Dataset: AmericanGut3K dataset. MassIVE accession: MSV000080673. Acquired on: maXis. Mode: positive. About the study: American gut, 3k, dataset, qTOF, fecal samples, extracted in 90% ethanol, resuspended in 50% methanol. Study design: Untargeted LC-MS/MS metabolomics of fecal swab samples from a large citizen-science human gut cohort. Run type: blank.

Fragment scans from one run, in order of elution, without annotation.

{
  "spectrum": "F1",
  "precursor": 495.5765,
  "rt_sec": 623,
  "peakList": [[87.046, 6.9], [90.980, 22.5], [147.017, 13.5], [158.969, 13.8], [169.041, 9.8], [173.997, 6.1], [184.887, 7.1], [187.040, 7.9], [226.949, 25.9], [233.030, 10.6], [282.164, 5.6], [349.163, 7.1], [358.903, 7.9], [362.894, 6.4], [368.933, 5.8], [451.323, 9.0], [453.339, 5.8], [492.450, 6.4], [492.571, 7.1], [493.378, 7.9], [493.996, 6.9], [495.572, 100.0]]
}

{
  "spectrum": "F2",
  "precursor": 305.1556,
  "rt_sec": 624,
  "peakList": [[80.949, 2.6], [91.055, 4.2], [104.010, 4.7], [151.010, 3.9], [168.037, 2.9], [170.029, 8.2], [188.085, 3.5], [190.024, 24.5], [191.016, 3.9], [212.239, 6.2], [236.997, 4.1], [258.005, 5.0], [264.275, 4.1], [287.126, 4.8], [303.132, 6.0], [303.301, 2.9], [305.159, 100.0]]
}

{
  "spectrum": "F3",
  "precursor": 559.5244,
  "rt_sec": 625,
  "peakList": [[178.974, 37.1], [184.891, 32.9], [200.964, 41.4], [226.953, 100.0], [254.085, 38.6], [262.185, 60.0], [283.145, 48.6], [284.296, 51.4], [289.076, 35.7], [356.934, 40.0], [367.239, 34.3], [415.071, 45.7], [416.967, 42.9], [457.306, 41.4], [461.265, 37.1], [495.001, 67.1], [515.323, 41.4], [519.048, 54.3], [521.336, 34.3], [557.256, 37.1], [557.390, 80.0], [557.454, 38.6]]
}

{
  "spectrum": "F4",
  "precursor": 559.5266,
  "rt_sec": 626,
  "peakList": [[87.982, 60.3], [89.052, 41.4], [183.061, 44.8], [204.908, 46.5], [283.267, 56.9], [295.153, 53.4], [305.988, 41.4], [311.295, 100.0], [321.238, 46.5], [326.947, 46.5], [352.190, 41.4], [369.896, 41.4], [382.995, 39.7], [395.125, 39.7], [412.012, 46.5], [412.286, 41.4], [431.381, 48.3], [444.922, 51.7], [457.282, 51.7], [515.311, 51.7], [538.245, 43.1], [556.350, 43.1]]
}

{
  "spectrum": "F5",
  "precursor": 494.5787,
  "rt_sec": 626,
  "peakList": [[87.976, 49.0], [90.983, 100.0], [105.069, 39.6], [114.090, 54.7], [138.980, 39.6], [168.034, 43.4], [187.041, 39.6], [191.023, 45.3], [192.020, 37.7], [226.937, 37.7], [226.951, 43.4], [258.001, 45.3], [261.708, 52.8], [276.989, 39.6], [283.261, 43.4], [308.990, 39.6], [401.047, 47.2], [428.150, 39.6], [429.162, 60.4], [432.040, 49.0], [453.342, 58.5], [492.549, 67.9]]
}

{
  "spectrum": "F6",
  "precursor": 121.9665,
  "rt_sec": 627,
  "peakList": [[82.833, 8.4], [104.799, 12.8], [121.968, 100.0]]
}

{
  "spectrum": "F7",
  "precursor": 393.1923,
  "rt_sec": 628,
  "peakList": [[90.979, 88.1], [155.963, 23.7], [158.968, 33.7], [190.017, 26.7], [191.012, 44.5], [198.962, 25.7], [226.951, 100.0], [254.986, 27.7], [277.071, 23.7], [311.983, 21.8], [350.157, 30.7], [391.189, 17.8]]
}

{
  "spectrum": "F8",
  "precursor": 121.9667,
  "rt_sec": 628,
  "peakList": [[80.049, 8.6], [121.967, 100.0]]
}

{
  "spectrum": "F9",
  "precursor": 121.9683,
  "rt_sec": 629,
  "peakList": [[121.076, 8.1], [121.967, 100.0], [122.072, 9.1], [122.098, 16.8]]
}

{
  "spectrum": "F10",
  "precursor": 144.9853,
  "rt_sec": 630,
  "peakList": [[121.967, 100.0], [131.964, 29.6], [144.983, 32.3]]
}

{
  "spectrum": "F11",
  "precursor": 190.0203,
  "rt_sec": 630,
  "peakList": [[87.982, 17.7], [104.010, 100.0], [105.012, 11.6], [107.064, 11.9], [108.083, 7.8], [121.975, 6.8], [122.026, 11.3], [143.084, 12.6], [147.017, 33.8], [147.055, 7.5], [148.086, 6.1], [172.084, 10.9], [173.078, 7.8]]
}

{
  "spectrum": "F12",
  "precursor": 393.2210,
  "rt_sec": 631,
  "peakList": [[87.982, 40.7], [90.979, 91.9], [158.940, 19.8], [158.967, 100.0], [178.969, 32.6], [226.951, 23.2], [240.977, 22.1], [248.968, 20.9], [254.055, 18.6], [254.911, 36.0], [277.906, 24.4], [286.988, 19.8], [309.094, 20.9], [333.106, 23.2], [334.167, 24.4], [351.012, 26.7], [377.317, 29.1]]
}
